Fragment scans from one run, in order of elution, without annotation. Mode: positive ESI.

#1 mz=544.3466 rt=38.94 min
104.1067	35
124.9995	16
146.9765	18
184.0722	100
185.0808	12
483.2439	16
498.4927	25
526.3127	14
542.3250	35
544.3417	60

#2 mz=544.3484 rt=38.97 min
104.1068	39
125.0030	12
184.0740	100
185.0778	11
337.2747	14
480.4789	9
483.2410	16
498.4947	15
507.9977	10
542.3176	31

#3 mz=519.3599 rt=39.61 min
95.0126	41
184.0724	97
301.8599	37
306.1895	37
315.0047	34
372.0246	36
480.4802	51
489.4748	34
498.4867	100
507.4930	51

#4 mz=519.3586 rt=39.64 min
124.0001	7
242.0148	6
433.4627	6
442.4954	6
487.4831	6
489.4813	6
498.4933	20
500.1668	6
507.5026	17
519.3548	100

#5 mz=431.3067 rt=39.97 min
184.0701	99
262.9194	100
311.3877	92
319.2210	89
341.8514	88
372.8378	88
385.2582	91
392.0071	95
400.1099	89
400.8658	94

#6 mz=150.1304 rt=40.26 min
116.9281	3
120.0814	15
121.0862	5
134.0963	29
134.9470	3
135.1048	100
136.1062	10
150.1290	57

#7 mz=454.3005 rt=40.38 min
98.9839	12
109.1022	7
216.0660	7
282.2788	22
283.2866	7
313.2742	100
314.2767	16
393.2357	9
394.2520	8
436.2804	17

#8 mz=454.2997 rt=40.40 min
98.9793	5
282.2785	16
283.2804	5
293.6784	5
313.2739	100
314.2756	22
393.2431	10
394.2339	6
436.2812	18
437.2882	9

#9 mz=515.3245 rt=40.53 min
104.1052	54
146.9826	15
313.2726	49
434.5052	21
443.3603	19
459.2483	100
460.2609	23
496.2576	15

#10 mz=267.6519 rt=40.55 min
104.1047	38
131.0007	64
162.9469	69
163.9506	37
180.9605	50
184.0724	100
184.1073	37
192.9498	31
203.1362	44
240.1041	50

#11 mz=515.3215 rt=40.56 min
104.1056	81
146.9851	19
162.9480	21
313.2785	35
314.2671	12
322.2082	13
459.2498	100
460.2615	17
486.0129	12
496.3088	15

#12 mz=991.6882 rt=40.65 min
104.1070	6
184.0726	10
313.2694	5
459.2551	6
478.3344	16
496.3362	100
497.3360	17
498.3295	7
518.3066	6
991.6782	27

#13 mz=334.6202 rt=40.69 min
64.0396	26
104.1055	38
162.9424	26
184.0738	48
210.9640	33
240.0945	28
255.8839	26
277.1550	100
282.7731	26
290.9084	26

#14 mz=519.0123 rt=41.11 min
86.0951	4
124.9992	4
184.0733	100
185.0767	6
459.2790	4
477.2046	5
498.5002	14
504.3308	5
507.5125	9
510.0024	6

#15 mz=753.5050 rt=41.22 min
133.0995	28
184.0708	100
361.2785	26
546.3458	35
570.5153	23
711.9759	34
728.5303	26
750.5479	26

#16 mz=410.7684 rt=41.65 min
163.0134	18
319.1908	14
321.2081	18
337.2016	14
338.2082	12
339.2206	32
343.1949	100
344.2001	23
345.1985	22
361.2018	35

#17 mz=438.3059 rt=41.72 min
142.0285	5
155.0135	11
266.2845	100
267.2868	14
268.2950	6
284.2993	16
285.3078	7
302.8900	5
364.2681	5
420.2829	9

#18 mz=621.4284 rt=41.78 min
104.1058	90
329.1834	97
415.1805	67
457.7860	75
477.7349	93
496.3281	100
539.9984	70
582.7380	93

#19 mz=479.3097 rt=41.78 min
104.1078	91
104.1281	38
105.1134	35
125.0010	36
184.0746	100
312.8985	23
421.2095	41
457.7792	38
462.2964	34
479.3104	86

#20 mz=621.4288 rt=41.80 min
169.8680	88
215.9570	76
416.0936	79
482.2726	71
539.9885	100
550.2512	76
617.8846	59

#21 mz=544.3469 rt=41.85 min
104.1054	27
339.2877	24
339.3405	17
485.2677	32
486.3177	14
498.4909	27
509.9920	13
541.3204	12
542.3277	15
544.3389	100

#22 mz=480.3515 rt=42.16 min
104.1079	46
124.9995	33
151.0074	10
166.0637	21
181.0263	10
184.0720	71
185.0685	12
240.1026	10
462.2989	11
480.3471	100

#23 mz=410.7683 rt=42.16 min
124.9993	19
163.0149	15
319.1977	17
320.2006	14
337.1990	17
343.1929	100
344.1934	20
361.2059	16
371.8287	11
410.7650	36

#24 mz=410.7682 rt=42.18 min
181.0269	13
296.2045	14
319.2014	20
321.2083	14
337.2079	12
343.1963	100
344.1980	27
345.2025	13
361.2077	17
410.7635	28

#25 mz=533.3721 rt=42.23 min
153.0002	4
342.9333	4
385.2938	4
411.2783	4
434.8709	4
452.3986	4
466.6667	5
500.3221	4
511.6945	4
533.3649	100

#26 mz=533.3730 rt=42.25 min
383.2670	3
385.8050	3
472.4435	3
478.3257	3
507.9954	3
509.7346	5
510.2158	3
515.9530	3
522.3672	3
533.3665	100

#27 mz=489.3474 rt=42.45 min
337.1915	86
343.1993	51
388.8837	67
396.4673	67
428.8524	100
432.1588	76
442.7703	89
446.8542	50
469.7569	58
477.1671	56

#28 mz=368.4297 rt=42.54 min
105.0678	4
106.9544	5
165.1287	5
184.0765	15
230.9478	5
252.8812	5
264.2611	6
302.8553	5
350.8727	5
368.4261	100

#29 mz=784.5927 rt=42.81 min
124.9982	3
184.0739	100
185.0758	11
782.5742	14
784.5861	8

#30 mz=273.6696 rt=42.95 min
112.9981	47
118.9439	54
125.0004	54
136.9280	100
154.9493	49
162.9396	57
184.0788	58
189.1269	47
246.1649	50
252.1317	52

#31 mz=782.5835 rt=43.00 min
125.0013	5
184.0745	100
185.0768	4
780.5441	4
782.5736	22

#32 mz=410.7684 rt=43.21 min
319.1897	15
320.2029	16
321.2043	19
337.2048	48
339.2226	42
343.1944	100
344.2003	43
345.1951	16
361.2048	16
410.7625	58

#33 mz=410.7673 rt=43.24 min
163.0163	13
184.0765	12
319.1956	17
320.1954	15
321.2110	15
337.2112	27
343.1937	100
344.1967	25
361.2063	18
410.7624	37

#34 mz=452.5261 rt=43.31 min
170.9969	17
172.2106	38
184.2064	17
203.0354	16
272.9047	18
311.3360	20
312.3607	100
343.1904	21
403.7645	21
421.7004	17

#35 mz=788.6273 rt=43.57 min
121.0968	8
125.0033	10
146.9795	10
184.0736	100
185.0735	10
478.3333	8
628.5294	8
784.5888	29
785.5847	20
786.6011	16

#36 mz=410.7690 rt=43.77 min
125.0016	22
163.0167	29
181.0266	20
319.1953	19
321.2130	17
337.2015	28
339.2213	25
343.1941	100
344.1956	25
410.7632	28

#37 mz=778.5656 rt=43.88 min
98.9850	7
125.0016	9
183.8079	5
184.0312	6
184.0735	100
185.0699	10
532.7960	8

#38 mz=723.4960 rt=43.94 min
184.0738	8
392.7632	6
412.2784	7
720.9425	4
723.4865	100

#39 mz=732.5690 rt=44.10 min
104.0991	5
183.1860	6
184.0739	100
185.0771	9
198.9763	7
419.7628	5
478.3550	7
562.8099	5
729.5486	5

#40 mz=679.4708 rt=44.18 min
422.2629	3
509.3359	4
679.4639	100

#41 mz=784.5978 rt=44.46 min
124.9965	4
184.0733	100
185.0748	9
502.3188	4
782.5641	29

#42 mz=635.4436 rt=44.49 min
379.7785	100
581.4833	95
614.1456	97
633.1316	86

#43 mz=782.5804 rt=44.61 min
184.0746	100
185.0801	4
782.5693	13

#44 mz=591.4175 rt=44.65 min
442.8377	3
504.3478	2
569.0496	3
583.6158	3
588.3943	2
591.4103	100

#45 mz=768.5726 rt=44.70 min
105.0690	8
124.9992	11
184.0741	100
185.0725	11
203.1765	11
341.3014	15
627.5306	15
628.5316	22
766.5820	13
768.5627	37

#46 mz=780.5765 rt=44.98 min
110.9134	4
125.0101	4
146.9850	5
184.0734	100
185.0749	8
467.8008	4
710.2549	4
755.5624	8
777.6058	4
778.5748	4

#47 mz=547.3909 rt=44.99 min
50.9643	82
146.9797	70
280.2345	77
341.3067	50
342.3145	51
345.2264	73
385.7483	74
488.2787	60
515.4284	71
545.3563	100

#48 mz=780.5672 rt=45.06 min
104.1075	3
124.9995	5
184.0736	100
185.0747	4

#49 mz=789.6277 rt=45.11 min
146.9798	7
166.0597	8
184.0734	100
186.0685	7
392.2938	8
760.5255	9
784.5622	9
785.5588	17
785.6121	12
789.6241	14

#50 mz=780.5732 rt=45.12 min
184.0737	100
185.0788	10
635.5197	3
754.4932	4
780.5764	3

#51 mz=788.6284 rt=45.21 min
81.9999	7
129.8430	6
184.0735	100
185.0775	24
784.5935	26
785.5864	23
786.5967	17

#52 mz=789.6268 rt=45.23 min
125.0010	8
184.0737	100
185.0769	25
203.1837	5
653.5312	6
728.6972	6
770.5583	5
780.5320	7
785.5671	18
786.5784	18

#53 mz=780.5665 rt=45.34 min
94.9988	3
124.9970	4
184.0741	100
185.0812	6
597.4794	4

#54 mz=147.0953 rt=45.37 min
103.9559	26
105.9523	34
121.9670	28
123.9655	25
131.0622	15
131.9616	22
133.9594	26
133.9871	13
134.0963	35
135.1046	100

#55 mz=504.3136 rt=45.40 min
93.0250	13
146.0034	12
176.9961	11
195.0029	27
341.3042	48
443.2514	24
444.2568	18
461.2625	100
462.2608	16
472.2397	11

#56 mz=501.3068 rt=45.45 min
120.9641	11
195.0010	27
341.3029	56
381.2946	20
443.2539	17
461.2639	100
462.2668	15
470.7890	14
477.2226	12
479.7837	14

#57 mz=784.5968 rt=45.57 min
124.9979	4
184.0737	100
185.0772	7
186.0837	4
782.5701	14

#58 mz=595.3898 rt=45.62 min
136.1382	76
167.9776	100
199.0854	46
418.8348	73
465.2248	92
509.2844	57
526.2768	90
592.3776	55

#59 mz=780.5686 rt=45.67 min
184.0737	100
185.0739	5
186.0766	3
575.5022	3

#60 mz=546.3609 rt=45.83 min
104.1077	75
146.9772	47
341.3033	36
455.8348	29
487.2733	100
488.2719	72
488.3074	60
542.9525	30
543.3549	64
543.8548	29

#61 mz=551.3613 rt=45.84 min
184.0779	7
199.0912	8
215.0978	6
343.3221	6
467.3609	8
489.2802	7
525.4325	9
548.3657	12
549.3385	5
551.3531	100

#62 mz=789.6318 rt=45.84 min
164.0093	5
184.0742	100
185.0737	11
649.5078	5
700.7688	7
731.5167	4
785.6057	15
786.5975	19
787.6028	7
789.6282	30

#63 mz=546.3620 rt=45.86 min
104.1067	41
105.1125	15
109.0970	23
146.9804	66
184.0743	18
341.2992	51
342.3073	28
487.2838	100
488.2870	28
543.3306	20

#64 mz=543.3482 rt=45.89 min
104.1080	12
146.9836	9
240.0726	7
341.3081	16
387.7161	7
420.7374	7
487.2814	100
488.2756	11
541.3424	8
543.3442	12

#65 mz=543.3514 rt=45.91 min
104.1065	59
146.9826	26
314.0746	8
341.3026	26
342.3028	8
487.2805	100
488.2828	28
498.4720	13
509.9768	8
541.3163	7

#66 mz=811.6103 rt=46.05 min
104.1053	12
146.9817	19
150.1317	8
184.0747	100
185.0784	24
487.2849	10
624.4736	10
807.6033	8
808.5935	8
809.6045	13

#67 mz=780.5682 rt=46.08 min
184.0737	100
185.0741	6
387.2817	3

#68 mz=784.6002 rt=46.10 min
184.0737	100
185.0804	8
782.5667	13

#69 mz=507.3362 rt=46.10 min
138.1496	66
142.0629	78
155.0599	46
184.0887	69
215.0927	55
259.1114	47
265.8598	68
421.2144	100
504.3053	61
505.3315	70

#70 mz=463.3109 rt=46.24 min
127.0308	12
141.0505	7
156.0688	7
282.8930	8
337.1591	5
449.4885	8
460.3056	5
461.3215	5
463.3041	100

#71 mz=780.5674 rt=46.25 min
184.0730	100
185.0761	4
387.2709	5

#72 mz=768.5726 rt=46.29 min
146.9874	12
184.0736	100
204.1778	6
269.2322	7
341.3048	8
342.3180	7
342.3585	6
627.5289	12
628.5352	6
766.5685	24

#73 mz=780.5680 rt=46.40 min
125.0038	6
184.0741	100
780.5702	4

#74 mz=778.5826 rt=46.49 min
124.9923	6
184.0723	100
337.2842	7
387.2945	8
597.4654	5
754.4993	5
775.6579	5
776.5837	5
778.5875	10

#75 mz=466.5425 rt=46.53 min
242.2886	100
280.1345	76
294.3138	49
381.0664	80
463.2939	70
464.3037	56

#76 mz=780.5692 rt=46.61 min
124.9973	4
184.0743	100
185.0741	8
778.5385	4
780.5580	4

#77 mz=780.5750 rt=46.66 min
124.9996	8
184.0739	100
184.2178	3
185.0761	10
504.3311	4
754.5521	4
757.5315	4
777.5345	3

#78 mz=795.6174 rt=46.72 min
56.8925	7
124.9993	7
166.0674	10
184.0743	100
185.0773	7
653.5617	8
716.6951	8
735.5220	6
785.6097	8
793.6002	8

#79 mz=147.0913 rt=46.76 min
103.9578	29
120.0807	18
120.0987	13
121.9641	28
123.9630	25
131.9607	43
131.9817	15
133.9633	26
134.0979	35
135.1028	100

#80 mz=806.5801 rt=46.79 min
146.9831	40
184.0739	100
262.0462	10
601.5203	9
621.4709	9
623.5085	29
624.5231	10
627.4890	11
747.4982	10
804.5446	11

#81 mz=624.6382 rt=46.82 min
311.2913	74
311.3524	7
312.2919	14
340.3574	100
341.3565	38
358.3652	5
359.3792	6
442.7861	7
622.0233	8
622.3566	7

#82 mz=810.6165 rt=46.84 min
93.8745	6
146.9818	15
150.1255	16
184.0735	100
185.0775	15
605.5488	6
624.4954	8
627.5301	7
807.5376	11
808.5856	15

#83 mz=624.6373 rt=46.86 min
105.0835	12
243.0238	8
311.2941	86
312.2949	37
340.3574	100
341.3630	69
342.3579	10
358.3675	17
622.0203	13
624.6290	86

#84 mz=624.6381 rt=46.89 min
102.0937	6
230.2472	7
258.1626	8
311.2929	75
312.2951	12
331.9499	6
340.3568	100
341.3651	21
342.3683	8
622.0162	17

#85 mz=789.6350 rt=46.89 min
125.0027	6
184.0731	100
185.0765	11
635.7858	4
694.7097	3
712.7516	3
785.5851	6
786.5926	5

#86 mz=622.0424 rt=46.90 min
311.2968	97
312.2979	14
340.3555	100
341.3629	14
358.3724	7
558.7382	11
619.4149	7
622.0367	18

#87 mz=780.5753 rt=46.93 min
146.9823	3
183.8757	3
184.0737	100
185.0766	7
307.2997	4
597.4927	3
778.5442	4
780.5716	4

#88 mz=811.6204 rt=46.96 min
146.9828	14
150.1249	11
184.0734	100
185.0756	17
569.2479	11
602.5247	8
623.4759	9
807.5762	15
808.5972	23
809.5665	16

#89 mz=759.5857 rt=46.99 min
97.1109	8
125.0057	5
146.9839	5
184.0724	100
185.0791	21
551.5477	9
755.5319	7
756.5574	5
757.5986	6
759.5873	23

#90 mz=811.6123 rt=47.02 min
125.0068	7
146.9808	25
150.1262	7
184.0732	100
185.0766	7
263.0455	7
605.5507	9
752.5328	6
808.5795	22
809.5707	13

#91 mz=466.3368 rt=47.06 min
155.0101	26
294.3141	96
295.3195	26
296.3164	13
312.3258	20
313.3185	10
448.3098	17
449.3230	9
450.3367	10
466.3338	100

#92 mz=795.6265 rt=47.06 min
125.0005	7
184.0706	100
185.0765	6
186.0791	5
611.4641	9
756.7142	8
782.5277	6
791.6033	10
793.5801	10

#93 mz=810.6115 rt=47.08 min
150.1251	10
184.0731	100
262.0517	9
557.5073	7
605.5672	8
623.4960	14
747.5002	7
748.4611	11
806.5787	19
808.5827	24

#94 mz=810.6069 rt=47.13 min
124.9978	6
146.9811	14
150.1270	7
184.0740	100
185.0694	6
623.4943	7
806.5429	7
807.5480	10
808.5698	29
810.6029	28

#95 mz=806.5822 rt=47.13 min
146.9817	21
184.0727	100
185.0786	10
233.1768	7
601.4958	9
623.4898	8
624.4896	9
747.5138	8
804.5658	8
806.5752	30

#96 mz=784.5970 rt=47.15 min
184.0739	100
185.0768	5
782.5690	12

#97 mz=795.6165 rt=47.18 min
124.9947	7
125.0179	8
146.9765	6
184.0734	100
185.0717	14
703.6570	7
792.5862	8
793.5867	14
795.6141	29

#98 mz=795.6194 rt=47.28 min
125.0010	4
184.0737	100
185.0709	8
185.0872	8
653.5466	4
792.5685	5
792.6239	5
793.5960	6
795.6093	17

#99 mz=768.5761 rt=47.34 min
95.0859	8
184.0725	100
186.0762	11
267.2661	9
341.3029	13
585.4835	9
627.5256	13
628.5451	9
754.4853	9
766.5638	12

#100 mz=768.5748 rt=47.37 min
121.1032	6
124.9976	8
146.9849	16
184.0736	100
185.0681	6
627.5385	22
628.5265	7
628.5438	7
754.5223	6
766.5684	15

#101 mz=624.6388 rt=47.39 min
168.0071	6
311.2952	100
312.0208	5
312.2945	24
340.3558	88
341.3618	39
342.3721	10
358.3652	11
359.4377	5
622.0279	20

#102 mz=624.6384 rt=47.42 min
102.0895	7
311.2941	100
312.3002	21
340.3569	69
341.3572	24
342.3572	6
358.3632	12
359.3807	6
558.7662	6
624.6337	73

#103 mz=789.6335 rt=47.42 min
184.0735	100
185.0741	6
785.5916	7
786.5960	3

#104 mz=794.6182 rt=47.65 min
45.0278	7
184.0737	100
185.0796	10
186.0709	10
201.1752	8
616.6954	9
790.5853	11
791.5325	7
792.5753	10
792.6215	7

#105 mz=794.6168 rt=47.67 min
131.9559	6
184.0735	100
185.0787	12
611.5449	4
653.5416	5
755.5045	4
790.5186	6
791.6382	6
792.5613	9
794.6122	45

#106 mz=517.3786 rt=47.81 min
158.9760	87
382.8410	69
450.8231	100

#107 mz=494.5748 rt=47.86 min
109.0990	65
177.1080	55
243.2892	100
270.3228	68
271.3124	99
320.3407	44
321.3445	45
377.8982	75
492.2755	54
492.3382	70

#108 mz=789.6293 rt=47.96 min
137.1351	3
184.0733	100
185.0766	14
186.0693	3
786.5919	3
787.5866	4
789.6237	13

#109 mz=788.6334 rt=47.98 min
168.9571	4
184.0741	100
185.0756	15
186.0713	5
784.5735	8
785.5859	6
786.5694	3
788.6271	14

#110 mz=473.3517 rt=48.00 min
121.0726	7
133.0480	9
149.0520	7
207.0706	7
396.8383	6
470.2753	8
473.3463	100

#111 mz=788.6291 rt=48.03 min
125.0002	7
184.0743	100
185.0721	8
649.5104	3
663.7133	5
784.5923	10
784.6608	3
785.5820	10
786.5828	4

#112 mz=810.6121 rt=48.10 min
125.0009	7
146.9860	25
150.1264	41
151.1363	12
184.0734	100
185.0817	9
186.0870	7
807.5700	15
808.5810	20
810.6076	21

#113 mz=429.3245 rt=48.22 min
133.0548	11
149.0474	9
213.7568	7
226.9834	7
427.3293	4
429.3198	100

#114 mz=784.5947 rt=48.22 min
123.0960	14
125.0016	11
184.0727	100
185.0738	10
737.5656	9
756.5533	10
757.5196	9
781.4989	12
781.5415	10
782.5812	12

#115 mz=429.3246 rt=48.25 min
149.0518	62
226.9453	49
324.3129	70
344.8457	100
368.8707	95
427.3571	53

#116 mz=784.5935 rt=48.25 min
184.0739	100
185.0900	7
339.2886	6
446.3202	7
580.5333	7
756.5605	8
781.9966	8
782.0374	11
782.5654	9
784.5870	27

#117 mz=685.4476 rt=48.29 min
285.1481	8
620.7122	8
637.1895	7
638.1846	5
683.2548	15
683.4500	10
685.4392	100

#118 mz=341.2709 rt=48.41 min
340.2723	5
340.3529	16
341.2666	100
341.3470	4

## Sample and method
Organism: Homo sapiens
Acquired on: maXis
Study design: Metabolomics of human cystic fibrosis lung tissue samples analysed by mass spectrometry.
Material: lung tissue
Method: maXis instrument
Clinical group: cystic fibrosis
Project: CysticFibrosis LungTissue
Repository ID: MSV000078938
